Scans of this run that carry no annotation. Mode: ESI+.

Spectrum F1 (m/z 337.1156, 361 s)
(179.095 80)
(183.142 59)
(277.228 57)
(284.178 66)
(297.920 52)
(312.903 64)
(314.908 52)
(317.103 52)
(335.120 59)
(335.306 100)

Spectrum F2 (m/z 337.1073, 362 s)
(129.124 7)
(191.033 5)
(244.882 5)
(247.109 5)
(276.957 5)
(304.381 7)
(315.060 7)
(331.330 7)
(335.197 7)
(337.106 100)

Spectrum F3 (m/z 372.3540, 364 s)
(267.708 40)
(291.322 42)
(305.300 62)
(317.003 45)
(338.237 38)
(348.415 40)
(348.741 39)
(349.011 100)
(354.340 75)
(360.018 54)

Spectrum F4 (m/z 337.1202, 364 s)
(75.019 37)
(97.999 52)
(123.038 31)
(191.027 31)
(312.101 29)
(313.203 35)
(321.763 29)
(331.206 26)
(335.128 100)
(335.305 27)

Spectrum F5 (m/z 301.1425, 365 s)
(115.968 8)
(159.108 6)
(176.904 7)
(189.018 6)
(244.994 7)
(245.083 7)
(248.969 6)
(282.288 7)
(283.253 7)
(301.145 100)

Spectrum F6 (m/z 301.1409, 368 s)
(176.977 5)
(219.949 7)
(239.199 4)
(242.286 10)
(255.965 8)
(264.003 4)
(279.923 4)
(282.283 6)
(284.294 9)
(301.145 100)

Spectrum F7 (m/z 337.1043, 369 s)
(85.107 9)
(109.106 11)
(219.081 7)
(246.972 9)
(269.094 8)
(292.930 7)
(296.122 8)
(308.090 10)
(330.915 12)
(337.108 100)

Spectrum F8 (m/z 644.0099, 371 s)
(160.081 8)
(227.204 5)
(324.965 8)
(515.874 6)
(540.883 6)
(552.498 10)
(617.919 6)
(625.708 7)
(641.008 12)
(644.011 100)

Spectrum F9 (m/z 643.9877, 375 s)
(223.028 57)
(482.217 43)
(582.375 46)
(602.010 100)
(603.756 45)
(622.040 46)
(625.003 43)
(639.077 45)
(640.402 49)
(641.393 57)

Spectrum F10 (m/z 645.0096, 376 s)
(214.157 60)
(243.034 55)
(292.099 55)
(317.073 100)
(417.825 53)
(505.971 55)
(519.016 57)
(525.925 64)
(623.327 55)
(642.776 64)

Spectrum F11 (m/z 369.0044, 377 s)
(148.114 38)
(247.935 100)
(269.936 65)
(318.997 44)
(323.979 39)
(338.994 55)
(347.997 39)
(350.031 46)
(351.016 44)
(358.014 39)

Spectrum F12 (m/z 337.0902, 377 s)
(80.954 59)
(82.033 72)
(136.076 64)
(182.011 82)
(224.903 59)
(241.781 85)
(253.937 100)
(275.180 59)
(285.963 74)
(335.212 90)

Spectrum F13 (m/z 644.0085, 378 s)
(268.274 6)
(322.871 7)
(386.899 7)
(388.461 6)
(438.662 6)
(483.029 6)
(581.479 6)
(619.485 6)
(640.418 11)
(644.013 100)

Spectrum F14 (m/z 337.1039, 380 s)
(99.120 3)
(134.107 3)
(229.867 3)
(260.139 4)
(268.028 3)
(273.132 3)
(316.151 3)
(331.928 4)
(335.307 5)
(337.105 100)

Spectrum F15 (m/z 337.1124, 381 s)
(80.953 86)
(152.964 89)
(201.033 89)
(270.121 86)
(272.861 71)
(290.877 64)
(298.876 57)
(311.005 93)
(313.212 100)

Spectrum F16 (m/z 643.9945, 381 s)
(175.990 65)
(294.770 80)
(432.686 76)
(463.157 54)
(535.876 65)
(582.025 67)
(601.014 57)
(602.037 74)
(638.823 100)
(641.578 61)

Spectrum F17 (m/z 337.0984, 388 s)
(169.055 7)
(241.933 6)
(249.934 7)
(259.084 7)
(266.141 9)
(273.161 6)
(296.962 9)
(331.216 11)
(333.169 8)
(337.101 100)

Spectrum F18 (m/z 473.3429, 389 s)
(111.011 9)
(144.993 9)
(163.031 8)
(200.950 7)
(270.977 8)
(322.913 7)
(391.360 9)
(415.335 8)
(429.819 9)
(473.347 100)

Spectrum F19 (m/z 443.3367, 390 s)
(251.933 9)
(302.079 8)
(339.224 7)
(352.075 10)
(367.962 8)
(368.064 8)
(405.131 9)
(410.133 7)
(418.323 7)
(443.337 100)

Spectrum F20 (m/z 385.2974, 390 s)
(83.015 62)
(111.120 60)
(112.092 55)
(118.000 62)
(136.940 69)
(231.144 60)
(291.944 76)
(315.199 55)
(329.278 69)
(355.178 100)

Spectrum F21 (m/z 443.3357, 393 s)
(88.045 8)
(217.051 9)
(221.151 9)
(247.199 9)
(296.890 7)
(304.925 10)
(335.167 9)
(384.388 8)
(421.232 8)
(443.333 100)

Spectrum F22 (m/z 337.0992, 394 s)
(167.949 60)
(195.109 45)
(200.201 52)
(202.983 45)
(208.928 43)
(216.911 52)
(222.033 48)
(308.905 40)
(313.208 74)
(319.672 100)

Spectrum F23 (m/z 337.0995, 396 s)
(103.989 83)
(118.083 53)
(145.105 64)
(151.117 53)
(161.132 75)
(189.014 58)
(196.106 89)
(255.130 100)
(294.018 83)
(309.148 75)

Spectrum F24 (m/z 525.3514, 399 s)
(106.054 24)
(173.022 31)
(186.128 22)
(341.306 100)
(342.308 37)
(354.296 27)
(421.290 24)
(508.301 19)
(509.312 24)
(525.346 95)

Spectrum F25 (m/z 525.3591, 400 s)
(88.045 31)
(155.013 17)
(173.022 13)
(221.143 13)
(297.096 12)
(341.308 100)
(343.297 11)
(421.266 17)
(508.304 18)
(523.232 13)

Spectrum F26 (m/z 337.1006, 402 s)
(80.956 10)
(180.935 7)
(273.845 6)
(278.895 8)
(293.165 7)
(295.188 6)
(317.111 9)
(331.202 6)
(332.926 8)
(337.104 100)

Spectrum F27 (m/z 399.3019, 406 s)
(117.972 47)
(132.980 43)
(180.013 43)
(186.962 41)
(232.972 46)
(267.946 62)
(346.980 44)
(368.005 57)
(377.005 47)
(378.009 100)

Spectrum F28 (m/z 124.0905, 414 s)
(113.968 9)
(124.092 100)

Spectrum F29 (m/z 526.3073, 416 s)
(88.047 15)
(106.058 61)
(155.011 12)
(329.076 10)
(341.308 100)
(421.265 29)
(482.134 11)
(504.479 13)
(508.303 18)
(526.313 27)

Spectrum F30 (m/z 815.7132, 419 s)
(125.007 4)
(166.064 5)
(184.076 100)
(534.537 3)
(552.540 18)
(553.541 7)
(657.253 4)
(813.669 6)
(813.733 6)
(815.712 11)

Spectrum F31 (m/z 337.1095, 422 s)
(80.955 4)
(111.121 5)
(128.112 8)
(135.123 10)
(136.006 4)
(289.221 5)
(316.934 6)
(321.315 4)
(335.163 8)
(337.107 100)

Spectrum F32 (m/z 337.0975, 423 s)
(203.258 96)
(211.975 70)
(219.214 63)
(275.052 78)
(286.003 67)
(295.012 70)
(315.703 100)
(319.248 59)
(321.296 78)

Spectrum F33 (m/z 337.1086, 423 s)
(85.108 7)
(86.060 6)
(193.130 12)
(214.873 8)
(250.111 6)
(280.101 9)
(291.035 8)
(311.004 6)
(332.120 9)
(337.107 100)

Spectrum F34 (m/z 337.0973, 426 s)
(147.960 51)
(151.157 64)
(183.013 55)
(215.145 67)
(235.253 100)
(261.108 70)
(275.141 61)
(311.038 79)
(323.114 55)
(335.147 88)

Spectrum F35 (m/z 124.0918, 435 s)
(84.051 5)
(107.064 4)
(108.068 4)
(124.092 100)

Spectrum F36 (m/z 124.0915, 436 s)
(84.063 5)
(116.966 4)
(116.980 8)
(124.092 100)

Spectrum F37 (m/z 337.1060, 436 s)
(79.059 6)
(147.995 7)
(169.068 7)
(267.973 6)
(289.219 6)
(296.302 6)
(319.287 6)
(335.177 8)
(335.310 4)
(337.110 100)

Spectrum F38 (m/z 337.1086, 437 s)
(99.995 4)
(181.122 6)
(198.866 4)
(217.049 4)
(289.204 4)
(295.042 8)
(310.009 4)
(317.283 4)
(335.141 11)
(337.104 100)

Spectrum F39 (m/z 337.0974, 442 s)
(83.092 69)
(95.093 84)
(204.026 72)
(218.926 78)
(251.117 100)
(304.029 69)
(308.905 50)
(335.253 69)

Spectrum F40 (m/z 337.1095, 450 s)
(189.166 11)
(209.037 10)
(220.187 8)
(276.225 8)
(318.282 6)
(319.227 6)
(331.214 9)
(333.250 6)
(335.224 10)
(337.105 100)

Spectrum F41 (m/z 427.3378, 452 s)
(82.949 12)
(83.092 9)
(90.981 9)
(121.107 8)
(233.236 9)
(317.229 11)
(401.840 7)
(413.034 8)
(425.308 11)
(427.337 100)

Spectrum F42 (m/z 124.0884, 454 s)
(116.977 15)
(124.092 100)

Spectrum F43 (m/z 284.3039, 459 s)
(86.111 82)
(88.084 59)
(184.891 45)
(198.833 64)
(216.921 45)
(238.882 48)
(239.108 55)
(247.243 100)
(261.903 45)
(265.258 45)

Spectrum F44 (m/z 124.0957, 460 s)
(83.064 100)
(115.969 85)

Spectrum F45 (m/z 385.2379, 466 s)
(161.974 9)
(184.888 11)
(257.187 11)
(312.861 10)
(338.341 17)
(371.257 8)
(383.171 11)
(383.275 13)
(383.326 9)
(385.236 100)

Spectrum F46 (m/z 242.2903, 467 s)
(114.036 7)
(158.880 10)
(180.975 7)
(184.885 11)
(184.980 11)
(242.290 100)

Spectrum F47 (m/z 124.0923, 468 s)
(97.081 4)
(116.981 4)
(124.092 100)

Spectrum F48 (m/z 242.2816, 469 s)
(82.948 5)
(155.980 5)
(157.084 6)
(184.890 13)
(187.006 6)
(200.971 5)
(202.897 7)
(215.080 6)
(242.284 100)

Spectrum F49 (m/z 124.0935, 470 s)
(81.114 7)
(115.966 5)
(124.092 100)

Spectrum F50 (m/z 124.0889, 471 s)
(116.975 2)
(124.092 100)

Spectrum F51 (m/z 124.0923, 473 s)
(83.066 3)
(97.107 3)
(116.949 2)
(116.978 2)
(124.092 100)

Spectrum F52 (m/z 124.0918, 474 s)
(99.856 5)
(116.976 5)
(124.092 100)

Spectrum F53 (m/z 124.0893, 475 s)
(83.068 2)
(116.974 2)
(121.972 2)
(124.093 100)

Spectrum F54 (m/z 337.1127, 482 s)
(163.906 69)
(176.881 63)
(179.000 57)
(184.094 100)
(197.071 54)
(256.315 71)
(282.286 66)
(303.307 63)
(319.309 63)
(326.894 97)

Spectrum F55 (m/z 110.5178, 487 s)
(88.011 23)
(89.008 8)
(97.015 100)
(97.987 8)
(98.013 15)
(98.053 8)
(101.953 6)
(106.020 56)
(107.018 9)

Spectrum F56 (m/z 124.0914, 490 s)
(83.066 2)
(96.063 4)
(107.067 3)
(116.983 3)
(124.092 100)

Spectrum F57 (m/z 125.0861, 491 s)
(84.061 20)
(84.968 32)
(107.069 26)
(116.977 14)
(125.086 100)

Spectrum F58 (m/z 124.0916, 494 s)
(101.958 3)
(107.060 4)
(116.977 13)
(124.092 100)

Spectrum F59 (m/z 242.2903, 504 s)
(184.895 12)
(185.100 6)
(185.140 5)
(203.021 5)
(233.898 14)
(238.886 7)
(242.287 100)

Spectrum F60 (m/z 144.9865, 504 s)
(104.052 7)
(121.972 100)
(123.970 17)
(144.990 16)

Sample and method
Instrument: impact
Run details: method: C18 reverse phase, ESI positive, Maxis Impact HD; run type: standard
Data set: Malawi Legume Study
Repository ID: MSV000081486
